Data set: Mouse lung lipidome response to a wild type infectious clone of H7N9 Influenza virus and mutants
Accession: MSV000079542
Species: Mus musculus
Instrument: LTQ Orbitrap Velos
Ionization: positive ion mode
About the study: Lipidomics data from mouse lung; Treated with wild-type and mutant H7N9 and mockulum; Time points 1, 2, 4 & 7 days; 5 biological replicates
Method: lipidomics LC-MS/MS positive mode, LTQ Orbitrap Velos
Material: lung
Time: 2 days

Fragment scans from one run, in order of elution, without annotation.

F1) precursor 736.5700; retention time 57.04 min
strong (>30%): 184.0722
medium (5-30%): 185.0759 186.0766
weak (<5%): 124.9991 295.3168

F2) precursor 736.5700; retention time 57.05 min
strong (>30%): 184.0312
medium (5-30%): 184.9972 186.0706
weak (<5%): 294.2478

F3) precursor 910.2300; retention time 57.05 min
strong (>30%): 149.0443 225.0419 281.0500 285.0085 299.0603 355.0677 359.0263
medium (5-30%): 223.0626 286.0100 287.0056 341.0156 356.0680 357.0659 361.0245

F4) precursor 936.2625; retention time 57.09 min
strong (>30%): 355.2628 371.2012 429.1626 445.0243 876.6107 899.8802 917.7179 918.7357
medium (5-30%): 341.1053 415.0939 519.2889 528.3983 833.8440 877.8099

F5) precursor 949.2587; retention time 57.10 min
strong (>30%): 446.0893 588.5312 799.2380 867.9054 885.7643 930.8326 931.6875 932.7758
medium (5-30%): 511.3676 648.3293 689.6542 889.7319 893.5973 933.6289

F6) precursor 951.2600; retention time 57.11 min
strong (>30%): 238.0090 455.4529 495.4961 513.3036 584.7941 728.0892 742.0461 751.0939 779.7483 877.6117 897.1219 907.6887 915.5162 933.7570

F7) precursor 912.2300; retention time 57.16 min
strong (>30%): 184.0711 281.0495 285.0069 286.0084 287.0053 299.0585 301.0614 341.0137 355.0674 356.0672 357.0645 358.0652 359.0289 361.0240

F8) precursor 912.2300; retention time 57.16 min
strong (>30%): 280.9875 283.0070 343.0034 355.0828 357.0881 371.0919 372.1265 373.0634 431.0630 445.1487 446.1776 447.1081 448.1065 449.1056

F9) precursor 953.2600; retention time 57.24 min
strong (>30%): 859.8140 868.8030 893.9138 935.1127 935.9141
medium (5-30%): 283.2524 506.2864 571.6050 621.5450 808.6392 823.7902 834.5164 854.7604 921.4935

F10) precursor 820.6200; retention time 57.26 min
strong (>30%): 183.9957 678.5979 679.5944 760.5717 776.5649
medium (5-30%): 635.7078 761.5758 775.9055 777.5509
weak (<5%): 677.6350 680.6321 696.6835 759.5215 802.6576

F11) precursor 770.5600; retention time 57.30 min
strong (>30%): 629.5964
medium (5-30%): 184.0181 628.8312 710.5817 711.5499 726.5731 727.5533
weak (<5%): 587.5685 627.6289 630.6296 725.5988

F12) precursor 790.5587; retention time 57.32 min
strong (>30%): 406.3172 605.6238
medium (5-30%): 184.0456 385.2788 610.6765 649.5940 747.5730 772.6818
weak (<5%): 185.0300 262.2593 506.3299 628.6437 731.5496 746.6256

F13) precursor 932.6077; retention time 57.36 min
strong (>30%): 627.6354 869.7911 914.8187
medium (5-30%): 287.1101 614.3448 790.7029 792.9066 830.4889 870.9912 872.7625 874.5886 876.4429 886.3741 887.6011

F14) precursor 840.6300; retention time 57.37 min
strong (>30%): 183.9902 655.5920
medium (5-30%): 184.9563 656.2241 781.6823
weak (<5%): 186.0138 653.6765 654.7436 699.6016 742.6687 780.6552 782.6095 793.6042 822.7367

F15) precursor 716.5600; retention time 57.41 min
strong (>30%): 184.0722 339.2877 353.3029
medium (5-30%): 280.2983 364.2591 378.2749
weak (<5%): 95.0852 121.1007 135.1160 266.2828 313.2720 325.2718 367.3185 575.4991

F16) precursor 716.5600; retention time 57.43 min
strong (>30%): 364.2318 378.2679
medium (5-30%): 339.2756 353.2854 575.5442 698.5732
weak (<5%): 184.0175 350.2496 364.8446 378.9871 390.2812 392.3093 404.3072 609.2634

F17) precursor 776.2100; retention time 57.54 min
strong (>30%): 184.0721 237.0778
medium (5-30%): 164.0074 185.0760 238.0785 239.0744 385.2722 732.4978 733.5089
weak (<5%): 120.9656 311.0964 634.5210 635.5322 651.5912

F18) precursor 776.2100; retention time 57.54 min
strong (>30%): 183.9942 237.0053 385.2421 392.2477 733.5408
medium (5-30%): 238.0136 238.9846 373.1419 634.6396 635.6914 651.5132 652.5723 732.5220 758.6400

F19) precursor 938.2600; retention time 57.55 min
strong (>30%): 341.1062 355.0721 371.1072 372.1449 373.2262 429.1701 430.1776 445.2379 447.3084 878.7133 880.0703 920.4110
medium (5-30%): 670.4375 824.8745

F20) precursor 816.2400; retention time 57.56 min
strong (>30%): 183.9933 757.5781
medium (5-30%): 185.0099 185.9718 630.6057 631.6086 674.6010 675.5897 756.6210 772.5535 773.5581 797.7153 798.7550
weak (<5%): 629.6143

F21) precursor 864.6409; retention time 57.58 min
strong (>30%): 184.0134
medium (5-30%): 679.6448 782.6371 805.6166
weak (<5%): 208.0527 504.3010 582.4756 777.6731 783.6627 801.8450 804.6689 815.1686 846.0533 846.9380

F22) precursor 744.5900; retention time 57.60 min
strong (>30%): 183.9993 603.5577
medium (5-30%): 504.3542 684.5259 685.5424
weak (<5%): 478.3641 480.4236 604.4048 683.5459

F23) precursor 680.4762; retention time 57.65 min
strong (>30%): 662.5251
medium (5-30%): 183.9980 311.2813 535.5161 539.5211 557.5941 561.4464 583.6320 599.6427 617.5854 623.7636 624.4641 635.5940 663.5704

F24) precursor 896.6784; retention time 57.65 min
strong (>30%): 184.0720
medium (5-30%): 122.1298 146.9812 194.1704 207.9963 239.0577 246.0917 247.2624 305.9807 314.1492 585.3074 624.5154 657.2727 889.9869

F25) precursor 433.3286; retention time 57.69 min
strong (>30%): 85.1185 127.0607 141.0425 275.0653 289.0948 320.8781 322.8814
medium (5-30%): 99.1025 148.9238 293.1765 307.1273 414.8216 415.4397 416.3517

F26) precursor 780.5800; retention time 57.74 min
strong (>30%): 364.2759 390.3173 417.3710 639.6077 762.6442
medium (5-30%): 364.9611 389.3484 391.3224 392.2944 393.3223 394.3008 721.6174
weak (<5%): 266.2841 388.3436

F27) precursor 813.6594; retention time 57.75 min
strong (>30%): 184.0467 629.6152
medium (5-30%): 185.0077 186.0009 796.8242
weak (<5%): 187.0644 526.4463 627.6699 628.6457 673.7017 691.6381 755.5325 771.6375 795.7506

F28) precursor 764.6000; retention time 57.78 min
strong (>30%): 184.0336
medium (5-30%): 185.0279 186.0432 721.6681
weak (<5%): 526.4996 623.6332 640.6501 665.6071 745.7998 746.7214

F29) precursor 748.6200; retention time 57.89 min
strong (>30%): 184.0307
medium (5-30%): 185.0052 185.9873 364.2783 607.6110 624.6316
weak (<5%): 385.2656 606.6033 705.5671 730.5945

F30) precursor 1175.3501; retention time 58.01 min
strong (>30%): 341.0945 355.0387 356.1132 371.1106 429.0815 430.1748 445.2173 504.1917 1112.3438
medium (5-30%): 281.1087 282.0987 341.9882 503.1373 577.3632
